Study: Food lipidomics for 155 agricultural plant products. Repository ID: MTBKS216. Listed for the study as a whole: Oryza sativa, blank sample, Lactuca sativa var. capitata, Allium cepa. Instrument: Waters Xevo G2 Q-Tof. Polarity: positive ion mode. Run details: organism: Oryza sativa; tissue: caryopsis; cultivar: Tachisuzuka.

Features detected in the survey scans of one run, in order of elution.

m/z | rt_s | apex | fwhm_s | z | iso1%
225.1054 | 77 | 7.9e2 | 4 | - | -
137.0918 | 77 | 7.7e2 | 2 | - | -
239.1618 | 77 | 7.6e2 | 2 | - | -
199.1706 | 77 | 6.6e2 | 11 | - | -
280.2623 | 78 | 1.3e3 | 6 | - | -
260.1481 | 78 | 1.0e3 | 12 | - | -
241.1040 | 78 | 6.9e2 | 3 | - | -
185.1162 | 78 | 1.2e3 | 5 | - | -
201.1111 | 78 | 9.6e2 | 39 | - | -
246.1672 | 78 | 7.7e2 | 2 | - | -
181.1209 | 78 | 7.5e2 | 3 | - | -
301.2191 | 78 | 6.7e2 | 9 | - | -
293.1702 | 78 | 6.4e2 | 4 | - | -
179.1061 | 78 | 6.0e2 | 2 | - | -
299.2629 | 79 | 7.4e2 | 7 | - | -
301.1523 | 80 | 8.1e2 | 3 | - | -
251.1649 | 81 | 8.3e2 | 12 | - | -
311.2943 | 82 | 1.2e3 | 7 | - | -
195.1411 | 82 | 9.9e2 | 5 | - | -
239.1291 | 82 | 9.6e2 | 9 | - | -
244.1578 | 83 | 9.8e2 | 20 | - | -
251.1848 | 83 | 8.1e2 | 7 | - | -
139.0780 | 83 | 7.6e2 | 6 | - | -
393.2645 | 84 | 6.0e2 | 8 | - | -
155.1071 | 85 | 1.5e3 | 50 | 1 | 18
171.1504 | 85 | 9.7e2 | 7 | - | -
188.9565 | 86 | 1.5e3 | 21 | - | -
101.0582 | 86 | 6.7e2 | 12 | - | -
199.0954 | 86 | 6.2e2 | 3 | - | -
107.0702 | 86 | 6.1e2 | 5 | - | -
269.2479 | 87 | 1.8e3 | 40 | - | -
426.2608 | 87 | 1.7e3 | 5 | - | -
274.1634 | 87 | 9.0e2 | 21 | - | -
195.1331 | 87 | 8.3e2 | 6 | - | -
141.0929 | 87 | 7.2e2 | 17 | - | -
179.1037 | 87 | 6.9e2 | 7 | - | -
141.0892 | 87 | 1.1e3 | 12 | - | -
195.1263 | 87 | 1.1e3 | 4 | - | -
185.0825 | 87 | 9.0e2 | 6 | - | -
253.1794 | 87 | 8.7e2 | 8 | - | -
255.1241 | 87 | 7.4e2 | 11 | - | -
403.2311 | 87 | 7.2e2 | 8 | - | -
271.2279 | 87 | 6.1e2 | 5 | - | -
243.1201 | 87 | 6.1e2 | 5 | - | -
476.2767 | 87 | 1.8e3 | 4 | - | -
139.0739 | 87 | 9.7e2 | 1 | - | -
271.1885 | 87 | 8.3e2 | 4 | - | -
283.1509 | 87 | 7.6e2 | 4 | - | -
333.1877 | 87 | 7.0e2 | 6 | - | -
228.2322 | 87 | 6.5e2 | 3 | - | -
127.0759 | 87 | 6.2e2 | 11 | - | -
288.1810 | 88 | 1.0e3 | 12 | - | -
187.0967 | 88 | 9.4e2 | 8 | - | -
225.1503 | 88 | 7.7e2 | 6 | - | -
255.1912 | 88 | 6.6e2 | 8 | - | -
139.1115 | 88 | 6.2e2 | 4 | - | -
281.2446 | 88 | 6.0e2 | 2 | - | -
139.0475 | 88 | 1.2e3 | 6 | - | -
179.1410 | 88 | 7.8e2 | 6 | - | -
269.1390 | 88 | 8.2e2 | 12 | - | -
218.1392 | 88 | 7.4e2 | 12 | - | -
195.1388 | 89 | 9.8e2 | 6 | - | -
209.1182 | 89 | 9.2e2 | 12 | - | -
260.1451 | 89 | 8.9e2 | 5 | - | -
227.1987 | 89 | 7.3e2 | 5 | - | -
251.1839 | 90 | 1.3e3 | 9 | - | -
229.1430 | 90 | 1.1e3 | 11 | - | -
262.1668 | 90 | 9.9e2 | 22 | - | -
211.0961 | 90 | 8.5e2 | 6 | - | -
165.0955 | 90 | 6.3e2 | 5 | - | -
179.1079 | 91 | 1.3e3 | 5 | - | -
193.1248 | 91 | 9.6e2 | 6 | - | -
228.2018 | 91 | 9.2e2 | 6 | - | -
261.2231 | 91 | 8.5e2 | 4 | - | -
504.3164 | 91 | 6.8e2 | 3 | - | -
237.1789 | 91 | 6.7e2 | 4 | - | -
614.4778 | 91 | 6.0e2 | 6 | - | -
185.1169 | 92 | 9.7e2 | 7 | - | -
243.1113 | 92 | 7.3e2 | 3 | - | -
223.1338 | 93 | 7.4e2 | 11 | - | -
239.2009 | 93 | 6.9e2 | 4 | - | -
195.1013 | 93 | 6.4e2 | 17 | - | -
173.1169 | 93 | 6.0e2 | 2 | - | -
296.2267 | 93 | 1.8e3 | 7 | - | -
123.0808 | 93 | 1.3e3 | 50 | - | -
280.1644 | 93 | 1.0e3 | 21 | - | -
255.1203 | 93 | 8.8e2 | 8 | - | -
119.0912 | 93 | 8.5e2 | 7 | - | -
253.1431 | 93 | 1.3e3 | 4 | - | -
503.2580 | 93 | 7.5e2 | 3 | - | -
197.1507 | 94 | 9.4e2 | 8 | - | -
391.2813 | 94 | 8.1e2 | 19 | - | -
271.1533 | 94 | 7.5e2 | 9 | - | -
269.1756 | 94 | 7.4e2 | 11 | - | -
119.0871 | 95 | 8.0e2 | 6 | - | -
318.1917 | 95 | 7.8e2 | 4 | - | -
111.0810 | 95 | 7.0e2 | 4 | - | -
195.1348 | 96 | 1.2e3 | 15 | - | -
267.1516 | 96 | 1.1e3 | 4 | - | -
299.2602 | 96 | 1.1e3 | 4 | - | -
241.1413 | 96 | 1.0e3 | 5 | - | -
153.0908 | 96 | 8.8e2 | 11 | - | -
281.2466 | 96 | 1.5e3 | 5 | - | -
139.0505 | 96 | 1.1e3 | 7 | - | -
267.1201 | 96 | 6.5e2 | 6 | - | -
304.1750 | 97 | 7.1e2 | 11 | - | -
260.1426 | 97 | 7.1e2 | 4 | - | -
523.3440 | 97 | 6.4e2 | 3 | - | -
153.0943 | 97 | 8.4e2 | 5 | - | -
245.1369 | 97 | 6.9e2 | 10 | - | -
283.1487 | 97 | 6.4e2 | 5 | - | -
185.0837 | 98 | 7.6e2 | 4 | - | -
211.0945 | 98 | 7.8e2 | 4 | - | -
253.1780 | 98 | 6.8e2 | 6 | - | -
130.1598 | 99 | 6.1e2 | 15 | - | -
115.0766 | 100 | 7.0e2 | 4 | - | -
215.1323 | 100 | 6.3e2 | 3 | - | -
249.1461 | 100 | 6.0e2 | 3 | - | -
280.1598 | 100 | 1.0e3 | 7 | - | -
253.1421 | 101 | 9.0e2 | 11 | - | -
129.0982 | 101 | 6.8e2 | 8 | - | -
578.3887 | 101 | 1.7e3 | 5 | - | -
520.5739 | 101 | 1.2e3 | 2 | - | -
391.2903 | 101 | 9.8e2 | 8 | 1 | 40
104.1076 | 101 | 6.7e2 | 3 | - | -
169.1245 | 102 | 7.0e2 | 17 | - | -
640.3014 | 102 | 6.6e2 | 4 | - | -
255.1554 | 104 | 1.5e3 | 10 | - | -
229.1419 | 105 | 9.9e2 | 8 | - | -
228.2345 | 105 | 9.7e2 | 8 | - | -
269.1382 | 105 | 8.9e2 | 12 | - | -
246.1701 | 105 | 8.1e2 | 18 | - | -
199.1700 | 105 | 9.9e2 | 23 | - | -
318.3021 | 105 | 8.2e2 | 10 | - | -
255.1938 | 105 | 7.0e2 | 10 | - | -
243.1236 | 105 | 6.9e2 | 27 | - | -
318.1944 | 107 | 9.4e2 | 10 | - | -
139.0765 | 107 | 7.4e2 | 18 | - | -
215.1625 | 107 | 6.3e2 | 14 | - | -
139.0423 | 107 | 6.0e2 | 13 | - | -
171.1003 | 108 | 1.7e3 | 10 | - | -
227.2034 | 108 | 8.7e2 | 12 | - | -
199.0968 | 108 | 6.3e2 | 10 | - | -
171.1028 | 110 | 1.5e3 | 8 | - | -
167.1069 | 110 | 1.2e3 | 10 | - | -
260.1514 | 110 | 9.3e2 | 17 | - | -
199.1344 | 110 | 7.6e2 | 10 | - | -
163.1340 | 110 | 7.1e2 | 10 | - | -
293.1755 | 110 | 6.0e2 | 18 | - | -
190.9553 | 111 | 1.1e3 | 8 | - | -
146.9840 | 111 | 9.0e2 | 8 | - | -
213.1482 | 111 | 8.2e2 | 13 | - | -
244.1551 | 111 | 8.0e2 | 8 | - | -
129.1000 | 111 | 7.7e2 | 8 | - | -
197.1175 | 112 | 8.7e2 | 31 | - | -
115.0764 | 112 | 7.8e2 | 17 | - | -
239.1300 | 112 | 6.7e2 | 16 | - | -
585.2264 | 113 | 1.1e3 | 7 | - | -
554.3950 | 114 | 1.5e3 | 4 | - | -
262.1663 | 116 | 9.1e2 | 7 | - | -
227.2064 | 116 | 8.5e2 | 11 | - | -
482.3946 | 116 | 7.0e2 | 12 | - | -
255.1968 | 116 | 6.1e2 | 9 | - | -
149.9324 | 117 | 1.6e3 | 36 | - | -
269.1421 | 117 | 1.1e3 | 19 | - | -
229.1462 | 117 | 1.0e3 | 10 | - | -
225.1529 | 117 | 6.2e2 | 8 | - | -
181.1181 | 118 | 9.7e2 | 6 | - | -
151.0978 | 118 | 6.3e2 | 31 | - | -
438.3825 | 118 | 6.1e2 | 8 | - | -
520.3442 | 119 | 1.9e3 | 4 | - | -
504.3174 | 119 | 6.6e2 | 4 | - | -
185.1174 | 120 | 9.9e2 | 37 | - | -
195.1033 | 120 | 8.2e2 | 7 | - | -
311.2191 | 120 | 7.7e2 | 3 | - | -
241.1428 | 120 | 7.0e2 | 24 | - | -
304.1793 | 121 | 6.7e2 | 8 | - | -
283.2625 | 121 | 6.2e2 | 33 | - | -
147.9301 | 121 | 1.5e3 | 6 | - | -
285.2421 | 121 | 1.2e3 | 6 | - | -
403.2255 | 121 | 8.3e2 | 15 | - | -
165.0900 | 121 | 7.9e2 | 9 | - | -
213.1531 | 122 | 9.1e2 | 6 | - | -
288.1802 | 122 | 8.4e2 | 36 | - | -
213.1118 | 122 | 1.4e3 | 22 | - | -
188.9606 | 122 | 1.0e3 | 22 | - | -
371.3042 | 122 | 9.7e2 | 2 | - | -
127.0761 | 122 | 9.0e2 | 4 | - | -
171.0976 | 122 | 8.6e2 | 5 | - | -
237.1905 | 122 | 8.3e2 | 5 | - | -
246.1727 | 122 | 7.5e2 | 8 | - | -
341.3012 | 122 | 7.4e2 | 6 | - | -
482.4064 | 122 | 6.5e2 | 18 | - | -
243.1608 | 122 | 6.0e2 | 13 | - | -
341.2116 | 123 | 1.2e3 | 3 | - | -
275.2599 | 123 | 9.7e2 | 12 | - | -
603.3377 | 123 | 9.1e2 | 3 | - | -
598.3806 | 123 | 9.0e2 | 5 | - | -
171.1489 | 124 | 1.2e3 | 39 | - | -
209.1197 | 124 | 9.9e2 | 18 | - | -
